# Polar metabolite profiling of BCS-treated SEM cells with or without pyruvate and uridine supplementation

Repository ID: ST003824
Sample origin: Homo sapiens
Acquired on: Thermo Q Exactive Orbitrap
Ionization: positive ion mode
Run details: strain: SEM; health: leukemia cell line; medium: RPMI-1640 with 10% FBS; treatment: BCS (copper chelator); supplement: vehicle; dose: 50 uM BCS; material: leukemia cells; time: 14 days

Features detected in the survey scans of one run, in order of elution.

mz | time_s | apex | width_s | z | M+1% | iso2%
136.112 | 135 | 2.0e5 | 78 | - | - | -
499.098 | 135 | 1.8e5 | 7 | - | - | -
208.112 | 135 | 1.6e5 | 7 | - | - | -
647.454 | 135 | 1.4e5 | 151 | - | - | -
166.122 | 135 | 1.1e5 | 12 | - | - | -
290.268 | 135 | 9.4e4 | 10 | - | - | -
73.065 | 135 | 9.1e4 | 47 | - | - | -
354.335 | 135 | 8.1e4 | 24 | - | - | -
165.112 | 136 | 4.4e5 | 6 | - | - | -
165.102 | 136 | 3.2e5 | 9 | - | - | -
156.138 | 136 | 2.1e5 | 16 | - | - | -
153.102 | 136 | 1.4e5 | 13 | - | - | -
269.210 | 136 | 1.1e5 | 123 | - | - | -
153.138 | 136 | 8.1e4 | 15 | - | - | -
516.007 | 138 | 5.8e5 | 7 | - | - | -
251.175 | 138 | 5.0e5 | 7 | - | - | -
357.237 | 138 | 3.8e5 | 7 | - | - | -
451.061 | 138 | 3.3e5 | 7 | - | - | -
219.112 | 138 | 3.2e5 | 9 | - | - | -
518.003 | 138 | 2.6e5 | 6 | - | - | -
202.086 | 138 | 2.5e5 | 9 | - | - | -
152.107 | 138 | 2.1e5 | 12 | - | - | -
200.128 | 138 | 1.5e5 | 21 | - | - | -
155.118 | 138 | 1.4e5 | 6 | - | - | -
160.075 | 138 | 1.2e5 | 7 | - | - | -
107.070 | 138 | 9.5e4 | 39 | - | - | -
281.139 | 138 | 7.8e4 | 33 | - | - | -
260.185 | 139 | 5.4e5 | 9 | - | - | -
179.127 | 139 | 4.9e5 | 6 | - | - | -
233.124 | 139 | 4.6e5 | 6 | - | - | -
313.966 | 139 | 4.4e5 | 4 | - | - | -
265.164 | 139 | 3.9e5 | 6 | - | - | -
485.082 | 139 | 3.9e5 | 6 | - | - | -
87.623 | 139 | 2.8e5 | 9 | - | - | -
186.112 | 139 | 2.8e5 | 9 | - | - | -
219.056 | 139 | 2.7e5 | 6 | - | - | -
555.040 | 139 | 2.7e5 | 6 | - | - | -
209.138 | 139 | 2.6e5 | 13 | - | - | -
298.163 | 139 | 2.4e5 | 7 | - | - | -
156.080 | 139 | 2.3e5 | 10 | - | - | -
246.169 | 139 | 2.1e5 | 7 | - | - | -
436.045 | 139 | 1.9e5 | 6 | - | - | -
227.211 | 139 | 1.7e5 | 16 | - | - | -
151.086 | 139 | 1.6e5 | 6 | - | - | -
235.117 | 139 | 1.6e5 | 7 | - | - | -
126.091 | 139 | 1.5e5 | 10 | - | - | -
154.122 | 139 | 1.4e5 | 12 | - | - | -
156.101 | 139 | 1.3e5 | 30 | - | - | -
159.112 | 139 | 1.2e5 | 7 | - | - | -
260.148 | 139 | 1.1e5 | 7 | - | - | -
213.123 | 139 | 1.1e5 | 15 | - | - | -
151.111 | 139 | 1.1e5 | 12 | - | - | -
246.242 | 139 | 1.0e5 | 7 | - | - | -
171.101 | 139 | 9.6e4 | 15 | - | - | -
182.117 | 139 | 9.3e4 | 9 | - | - | -
272.185 | 139 | 8.6e4 | 21 | - | - | -
151.075 | 139 | 8.2e4 | 15 | - | - | -
164.143 | 139 | 7.8e4 | 84 | - | - | -
242.174 | 141 | 5.3e5 | 7 | - | - | -
216.122 | 141 | 5.1e5 | 6 | - | - | -
367.004 | 141 | 4.9e5 | 4 | - | - | -
470.066 | 141 | 4.4e5 | 13 | 1 | 40 | -
174.148 | 141 | 4.2e5 | 6 | - | - | -
170.154 | 141 | 3.9e5 | 6 | - | - | -
262.150 | 141 | 3.7e5 | 4 | - | - | -
152.143 | 141 | 3.5e5 | 4 | - | - | -
215.138 | 141 | 3.4e5 | 4 | - | - | -
341.169 | 141 | 3.2e5 | 6 | - | - | -
343.111 | 141 | 2.8e5 | 6 | - | - | -
195.076 | 141 | 2.5e5 | 9 | - | - | -
135.116 | 141 | 2.4e5 | 7 | - | - | -
437.045 | 141 | 2.2e5 | 4 | - | - | -
369.036 | 141 | 2.1e5 | 4 | - | - | -
409.029 | 141 | 2.0e5 | 9 | - | - | -
304.108 | 141 | 1.8e5 | 6 | - | - | -
136.075 | 141 | 1.8e5 | 15 | - | - | -
185.117 | 141 | 1.6e5 | 9 | - | - | -
153.127 | 141 | 1.6e5 | 4 | - | - | -
244.154 | 141 | 1.5e5 | 22 | - | - | -
137.059 | 141 | 1.5e5 | 7 | - | - | -
140.107 | 141 | 1.3e5 | 15 | - | - | -
160.133 | 141 | 1.2e5 | 29 | - | - | -
347.082 | 141 | 1.2e5 | 6 | - | - | -
201.112 | 141 | 8.2e4 | 14 | - | - | -
344.205 | 141 | 7.2e4 | 50 | - | - | -
177.112 | 142 | 5.1e5 | 12 | - | - | -
183.112 | 142 | 2.4e5 | 12 | - | - | -
283.029 | 142 | 1.9e5 | 21 | - | - | -
543.065 | 142 | 1.6e5 | 6 | - | - | -
174.112 | 142 | 1.5e5 | 32 | - | - | -
130.122 | 142 | 1.0e5 | 17 | - | - | -
195.113 | 142 | 1.0e5 | 15 | - | - | -
250.987 | 144 | 3.7e5 | 84 | - | - | -
184.133 | 144 | 3.3e5 | 10 | - | - | -
224.164 | 144 | 8.7e4 | 12 | - | - | -
213.087 | 145 | 1.7e5 | 14 | - | - | -
231.170 | 145 | 1.2e5 | 17 | - | - | -
123.040 | 145 | 8.3e4 | 50 | - | - | -
250.050 | 145 | 7.4e4 | 57 | - | - | -
190.107 | 147 | 1.6e5 | 121 | - | - | -
725.552 | 147 | 9.0e4 | 27 | - | - | -
195.115 | 147 | 8.2e4 | 11 | - | - | -
121.086 | 147 | 7.8e4 | 36 | - | - | -
248.169 | 147 | 6.1e4 | 20 | - | - | -
141.091 | 147 | 5.6e4 | 53 | - | - | -
798.533 | 148 | 6.2e4 | 17 | - | - | -
775.631 | 148 | 5.8e4 | 12 | - | - | -
181.097 | 148 | 5.7e4 | 12 | - | - | -
227.175 | 150 | 7.8e4 | 20 | - | - | -
159.185 | 150 | 7.4e4 | 82 | - | - | -
207.112 | 150 | 5.8e4 | 14 | - | - | -
141.066 | 150 | 5.1e4 | 12 | - | - | -
139.086 | 151 | 1.9e5 | 17 | - | - | -
199.096 | 151 | 1.3e5 | 29 | - | - | -
515.411 | 151 | 7.6e4 | 85 | - | - | -
681.475 | 151 | 7.3e4 | 62 | - | - | -
172.071 | 151 | 6.6e4 | 9 | - | - | -
155.070 | 151 | 6.0e4 | 50 | - | - | -
190.097 | 151 | 5.3e4 | 11 | - | - | -
240.158 | 151 | 4.5e4 | 12 | - | - | -
121.076 | 153 | 2.0e5 | 18 | - | - | -
270.096 | 153 | 1.2e5 | 12 | - | - | -
146.165 | 153 | 7.0e4 | 41 | - | - | -
314.180 | 153 | 7.0e4 | 45 | - | - | -
98.984 | 153 | 5.9e4 | 154 | - | - | -
124.075 | 154 | 2.5e5 | 14 | - | - | -
214.107 | 154 | 1.5e5 | 18 | - | - | -
198.052 | 154 | 1.1e5 | 11 | - | - | -
154.044 | 154 | 1.1e5 | 90 | - | - | -
160.075 | 154 | 9.3e4 | 11 | - | - | -
533.442 | 154 | 7.0e4 | 56 | - | - | -
116.107 | 154 | 5.1e4 | 42 | - | - | -
311.185 | 154 | 4.9e4 | 33 | - | - | -
394.350 | 154 | 4.4e4 | 20 | - | - | -
181.026 | 156 | 3.7e5 | 12 | - | - | -
169.133 | 156 | 2.1e5 | 17 | - | - | -
172.096 | 156 | 2.1e5 | 27 | - | - | -
169.097 | 156 | 1.4e5 | 33 | - | - | -
222.052 | 156 | 1.1e5 | 9 | - | - | -
360.361 | 156 | 6.8e4 | 29 | - | - | -
302.195 | 156 | 6.5e4 | 12 | - | - | -
207.159 | 156 | 5.5e4 | 29 | - | - | -
123.091 | 157 | 6.9e4 | 42 | - | - | -
256.227 | 157 | 5.5e4 | 26 | - | - | -
277.199 | 157 | 4.4e4 | 20 | - | - | -
168.084 | 159 | 2.4e5 | 33 | - | - | -
208.016 | 160 | 3.7e5 | 26 | - | - | -
87.623 | 160 | 1.0e5 | 24 | - | - | -
332.330 | 162 | 5.3e5 | 27 | 1 | 27 | -
313.102 | 162 | 1.0e5 | 18 | - | - | -
247.087 | 162 | 7.2e4 | 116 | - | - | -
193.133 | 162 | 6.3e4 | 112 | - | - | -
299.950 | 162 | 5.9e4 | 12 | - | - | -
258.096 | 162 | 5.2e4 | 17 | - | - | -
115.123 | 162 | 4.4e4 | 8 | - | - | -
170.044 | 163 | 4.5e5 | 17 | - | - | -
127.050 | 163 | 2.9e5 | 12 | - | - | -
210.013 | 163 | 1.2e5 | 24 | - | - | -
229.070 | 163 | 9.8e4 | 14 | - | - | -
194.081 | 163 | 7.0e4 | 30 | - | - | -
144.102 | 163 | 7.0e4 | 51 | - | - | -
151.090 | 163 | 6.7e4 | 12 | - | - | -
110.060 | 163 | 6.1e4 | 17 | - | - | -
328.108 | 163 | 5.9e4 | 32 | - | - | -
151.091 | 163 | 5.6e4 | 6 | - | - | -
89.079 | 163 | 5.4e4 | 30 | - | - | -
280.099 | 163 | 5.2e4 | 15 | - | - | -
431.382 | 163 | 5.1e4 | 29 | - | - | -
722.504 | 163 | 4.9e4 | 36 | - | - | -
506.255 | 163 | 4.3e4 | 15 | - | - | -
290.268 | 165 | 8.2e4 | 95 | - | - | -
196.154 | 165 | 6.9e4 | 9 | - | - | -
116.016 | 165 | 6.8e4 | 20 | - | - | -
400.252 | 165 | 5.2e4 | 12 | - | - | -
159.149 | 165 | 5.0e4 | 50 | - | - | -
268.960 | 166 | 4.2e5 | 42 | - | - | -
228.047 | 166 | 1.2e5 | 15 | - | - | -
112.075 | 166 | 6.3e4 | 79 | - | - | -
81.044 | 166 | 5.0e4 | 39 | - | - | -
110.023 | 166 | 4.6e4 | 12 | - | - | -
188.055 | 168 | 2.5e5 | 17 | - | - | -
125.071 | 168 | 2.3e5 | 35 | - | - | -
410.040 | 168 | 1.6e5 | 54 | - | - | -
214.071 | 168 | 1.1e5 | 20 | - | - | -
165.048 | 168 | 1.0e5 | 17 | - | - | -
377.164 | 168 | 7.7e4 | 84 | - | - | -
403.303 | 168 | 7.0e4 | 47 | - | - | -
514.930 | 168 | 6.9e4 | 33 | - | - | -
95.060 | 168 | 5.4e4 | 8 | - | - | -
185.164 | 168 | 4.2e4 | 29 | - | - | -
159.112 | 168 | 4.1e4 | 14 | - | - | -
124.063 | 169 | 5.9e5 | 12 | - | - | -
366.073 | 169 | 5.1e5 | 26 | 1 | 17 | -
130.086 | 169 | 4.6e5 | 21 | - | - | -
241.059 | 169 | 4.2e5 | 79 | - | - | -
100.075 | 169 | 2.9e5 | 42 | - | - | -
234.076 | 169 | 2.5e5 | 65 | - | - | -
568.989 | 169 | 1.7e5 | 24 | - | - | -
202.143 | 169 | 1.3e5 | 42 | - | - | -
284.933 | 169 | 1.0e5 | 38 | - | - | -
313.174 | 169 | 7.7e4 | 94 | - | - | -
155.117 | 169 | 6.9e4 | 15 | - | - | -
206.138 | 169 | 6.8e4 | 33 | - | - | -
294.053 | 169 | 6.1e4 | 24 | - | - | -
109.101 | 169 | 5.4e4 | 17 | - | - | -
255.074 | 169 | 5.4e4 | 29 | - | - | -
193.001 | 169 | 4.7e4 | 21 | - | - | -
227.164 | 169 | 4.7e4 | 14 | - | - | -
304.247 | 169 | 4.3e4 | 26 | - | - | -
157.170 | 171 | 2.3e5 | 62 | - | - | -
301.065 | 171 | 8.9e4 | 11 | - | - | -
131.081 | 171 | 7.9e4 | 14 | - | - | -
433.029 | 171 | 5.9e4 | 15 | - | - | -
136.100 | 171 | 5.9e4 | 8 | - | - | -
300.143 | 171 | 5.0e4 | 17 | - | - | -
321.067 | 171 | 4.7e4 | 8 | - | - | -
344.995 | 171 | 4.4e4 | 23 | - | - | -
298.095 | 172 | 3.5e5 | 17 | 1 | 11 | -
86.060 | 172 | 1.2e5 | 94 | - | - | -
299.086 | 172 | 1.2e5 | 14 | - | - | -
206.066 | 172 | 9.7e4 | 14 | - | - | -
171.076 | 172 | 6.7e4 | 17 | - | - | -
531.407 | 172 | 5.4e4 | 61 | - | - | -
489.088 | 172 | 4.9e4 | 9 | - | - | -
412.036 | 174 | 7.7e4 | 47 | - | - | -
343.293 | 174 | 5.6e4 | 54 | - | - | -
235.169 | 174 | 4.2e4 | 12 | - | - | -
285.205 | 174 | 4.1e4 | 24 | - | - | -
296.097 | 175 | 4.1e5 | 12 | - | - | -
197.044 | 175 | 1.6e5 | 18 | - | - | -
543.065 | 175 | 1.4e5 | 29 | 1 | 39 | -
276.195 | 175 | 6.1e4 | 76 | - | - | -
457.302 | 175 | 4.5e4 | 11 | - | - | -
240.152 | 175 | 4.5e4 | 15 | - | - | -
314.340 | 175 | 4.3e4 | 14 | - | - | -
139.988 | 175 | 4.2e4 | 24 | - | - | -
135.117 | 175 | 4.1e4 | 18 | - | - | -
190.097 | 177 | 5.6e5 | 30 | - | - | -
118.050 | 177 | 3.1e5 | 11 | - | - | -
202.180 | 177 | 3.0e5 | 24 | - | - | -
265.070 | 177 | 2.5e5 | 9 | - | - | -
213.087 | 177 | 2.5e5 | 15 | - | - | -
174.076 | 177 | 8.8e4 | 17 | - | - | -
347.079 | 177 | 8.5e4 | 21 | - | - | -
184.112 | 177 | 7.9e4 | 84 | - | - | -
96.044 | 177 | 7.5e4 | 30 | - | - | -
199.107 | 177 | 7.1e4 | 40 | - | - | -
72.044 | 177 | 6.8e4 | 15 | - | - | -
144.065 | 177 | 6.5e4 | 58 | - | - | -
162.102 | 177 | 6.2e4 | 15 | - | - | -
272.137 | 177 | 6.0e4 | 39 | - | - | -
227.211 | 177 | 5.8e4 | 23 | - | - | -
252.996 | 177 | 5.0e4 | 52 | - | - | -
283.078 | 177 | 4.8e4 | 36 | - | - | -
128.051 | 179 | 3.4e5 | 9 | - | - | -
137.071 | 179 | 2.9e5 | 11 | - | - | -
208.154 | 179 | 2.9e5 | 15 | - | - | -
74.060 | 179 | 2.7e5 | 17 | - | - | -
113.071 | 179 | 1.8e5 | 9 | - | - | -
166.090 | 179 | 1.1e5 | 36 | - | - | -
132.065 | 179 | 1.1e5 | 11 | - | - | -
166.104 | 179 | 8.8e4 | 32 | - | - | -
184.060 | 179 | 7.1e4 | 6 | - | - | -
166.050 | 179 | 7.0e4 | 8 | - | - | -
182.092 | 179 | 6.8e4 | 21 | - | - | -
217.092 | 179 | 6.3e4 | 8 | - | - | -
89.071 | 179 | 5.8e4 | 11 | - | - | -
235.912 | 179 | 5.5e4 | 20 | - | - | -
126.055 | 179 | 5.2e4 | 37 | - | - | -
197.153 | 179 | 4.2e4 | 14 | - | - | -
196.060 | 179 | 4.1e4 | 11 | - | - | -
139.086 | 180 | 1.4e5 | 17 | - | - | -
278.074 | 180 | 9.7e4 | 17 | - | - | -
186.148 | 180 | 5.6e4 | 20 | - | - | -
103.955 | 182 | 5.9e4 | 35 | - | - | -
207.137 | 182 | 5.0e4 | 17 | - | - | -
283.174 | 182 | 4.5e4 | 30 | - | - | -
210.112 | 182 | 4.3e4 | 11 | - | - | -
184.096 | 182 | 4.1e4 | 11 | - | - | -
83.060 | 183 | 5.3e5 | 18 | - | - | -
158.117 | 183 | 4.2e5 | 17 | 1 | 10 | -
355.061 | 183 | 2.1e5 | 17 | - | - | -
185.128 | 183 | 1.3e5 | 82 | - | - | -
180.065 | 183 | 1.0e5 | 20 | - | - | -
134.081 | 183 | 8.6e4 | 20 | - | - | -
537.019 | 183 | 6.5e4 | 30 | - | - | -
355.979 | 183 | 4.3e4 | 9 | - | - | -
200.055 | 185 | 2.6e5 | 17 | - | - | -
90.055 | 185 | 1.0e5 | 17 | - | - | -
233.914 | 185 | 5.8e4 | 17 | - | - | -
233.174 | 185 | 4.9e4 | 17 | - | - | -
271.092 | 186 | 2.6e5 | 15 | - | - | -
475.072 | 186 | 1.7e5 | 21 | 1 | 29 | -
248.077 | 186 | 1.3e5 | 17 | - | - | -
218.081 | 186 | 6.2e4 | 18 | - | - | -
624.026 | 186 | 5.5e4 | 17 | - | - | -
506.255 | 186 | 4.4e4 | 15 | - | - | -
169.133 | 188 | 8.9e4 | 20 | - | - | -
451.067 | 188 | 4.8e4 | 30 | - | - | -
212.149 | 188 | 4.4e4 | 11 | - | - | -
232.117 | 189 | 1.6e5 | 20 | - | - | -
761.984 | 189 | 1.2e5 | 27 | - | - | -
216.050 | 189 | 9.0e4 | 17 | - | - | -
204.122 | 189 | 4.8e4 | 21 | - | - | -
213.112 | 189 | 4.6e4 | 27 | - | - | -
75.055 | 189 | 4.2e4 | 20 | - | - | -
203.175 | 191 | 1.7e5 | 42 | - | - | -
190.049 | 191 | 1.0e5 | 79 | - | - | -
302.195 | 191 | 7.5e4 | 36 | - | - | -
235.059 | 191 | 6.9e4 | 11 | - | - | -
135.080 | 191 | 5.5e4 | 41 | - | - | -
270.115 | 191 | 5.1e4 | 52 | - | - | -
304.247 | 191 | 4.9e4 | 19 | - | - | -
167.093 | 192 | 1.8e5 | 11 | - | - | -
455.176 | 192 | 1.4e5 | 34 | 1 | 28 | -
141.066 | 192 | 1.2e5 | 18 | - | - | -
270.102 | 192 | 8.4e4 | 66 | - | - | -
693.985 | 192 | 6.8e4 | 11 | - | - | -
504.886 | 192 | 6.8e4 | 15 | - | - | -
399.062 | 192 | 6.6e4 | 20 | - | - | -
311.184 | 192 | 4.2e4 | 9 | - | - | -
104.070 | 194 | 4.9e5 | 81 | - | - | -
188.128 | 194 | 4.2e5 | 30 | - | - | -
170.092 | 194 | 2.4e5 | 15 | - | - | -
472.913 | 194 | 1.3e5 | 16 | - | - | -
626.007 | 194 | 1.2e5 | 13 | - | - | -
120.065 | 194 | 1.0e5 | 37 | - | - | -
159.076 | 194 | 7.0e4 | 49 | - | - | -
286.127 | 194 | 6.4e4 | 21 | - | - | -
173.092 | 194 | 5.7e4 | 12 | - | - | -
188.079 | 194 | 5.7e4 | 10 | - | - | -
159.112 | 194 | 5.4e4 | 17 | - | - | -
195.137 | 194 | 5.4e4 | 33 | - | - | -
175.090 | 194 | 5.4e4 | 41 | - | - | -
192.086 | 194 | 5.1e4 | 6 | - | - | -
142.122 | 195 | 3.3e5 | 31 | - | - | -
136.087 | 195 | 2.7e5 | 18 | - | - | -
263.095 | 195 | 1.0e5 | 13 | - | - | -
125.096 | 195 | 1.0e5 | 39 | - | - | -
242.222 | 195 | 7.8e4 | 40 | - | - | -
631.024 | 195 | 6.0e4 | 19 | - | - | -
215.138 | 195 | 5.9e4 | 27 | - | - | -
314.145 | 195 | 4.8e4 | 30 | - | - | -
944.808 | 195 | 4.4e4 | 13 | - | - | -
247.166 | 197 | 3.3e5 | 39 | 1 | 15 | -
662.017 | 197 | 1.7e5 | 24 | - | - | -
194.117 | 197 | 1.7e5 | 106 | - | - | -
124.112 | 197 | 1.6e5 | 29 | - | - | -
250.093 | 197 | 1.3e5 | 15 | - | - | -
156.065 | 197 | 1.3e5 | 45 | - | - | -
97.076 | 197 | 1.0e5 | 12 | - | - | -
167.094 | 197 | 9.7e4 | 21 | - | - | -
189.196 | 197 | 7.4e4 | 78 | - | - | -
200.091 | 197 | 7.3e4 | 13 | - | - | -
160.096 | 197 | 7.0e4 | 82 | - | - | -
559.995 | 197 | 5.2e4 | 21 | - | - | -
252.049 | 197 | 5.0e4 | 50 | - | - | -
191.143 | 197 | 4.6e4 | 20 | - | - | -
498.878 | 198 | 5.2e5 | 27 | 1 | 19 | 25
594.039 | 198 | 4.9e5 | 18 | 1 | 28 | 14
313.102 | 198 | 2.0e5 | 18 | - | - | -
243.111 | 198 | 1.4e5 | 15 | - | - | -
253.127 | 198 | 1.1e5 | 43 | - | - | -
942.811 | 198 | 9.4e4 | 22 | - | - | -
926.817 | 198 | 7.7e4 | 19 | - | - | -
502.242 | 198 | 7.2e4 | 78 | - | - | -
188.091 | 198 | 6.9e4 | 28 | - | - | -
189.131 | 198 | 6.3e4 | 7 | - | - | -
279.058 | 198 | 6.2e4 | 30 | - | - | -
290.122 | 198 | 5.3e4 | 13 | - | - | -
294.226 | 198 | 4.3e4 | 20 | - | - | -
83.085 | 198 | 4.3e4 | 10 | - | - | -
599.055 | 200 | 2.6e5 | 25 | - | - | -
130.050 | 200 | 2.0e5 | 19 | - | - | -
325.101 | 200 | 1.2e5 | 30 | - | - | -
164.067 | 200 | 6.0e4 | 62 | - | - | -
97.651 | 200 | 6.0e4 | 18 | - | - | -
235.153 | 200 | 5.3e4 | 60 | - | - | -
187.071 | 201 | 1.3e5 | 18 | - | - | -
633.020 | 201 | 8.0e4 | 13 | - | - | -
240.086 | 203 | 4.0e5 | 19 | - | - | -
912.841 | 203 | 2.6e5 | 24 | 1 | 34 | 22
484.899 | 203 | 2.4e5 | 31 | - | - | -
243.054 | 203 | 1.7e5 | 75 | - | - | -
895.846 | 203 | 9.5e4 | 19 | - | - | -
148.097 | 203 | 8.0e4 | 24 | - | - | -
133.086 | 203 | 7.9e4 | 18 | - | - | -
206.102 | 203 | 7.9e4 | 10 | - | - | -
151.111 | 203 | 6.9e4 | 53 | - | - | -
327.076 | 203 | 6.4e4 | 91 | - | - | -
816.639 | 203 | 6.2e4 | 25 | - | - | -
294.115 | 203 | 5.7e4 | 63 | - | - | -
932.826 | 203 | 5.7e4 | 12 | - | - | -
905.888 | 204 | 2.2e5 | 25 | 1 | 45 | 42
147.076 | 204 | 1.7e5 | 16 | - | - | -
900.852 | 204 | 1.4e5 | 18 | - | - | -
154.086 | 204 | 9.3e4 | 69 | - | - | -
270.154 | 204 | 8.2e4 | 43 | - | - | -
394.350 | 204 | 7.4e4 | 16 | - | - | -
615.987 | 204 | 6.9e4 | 18 | - | - | -
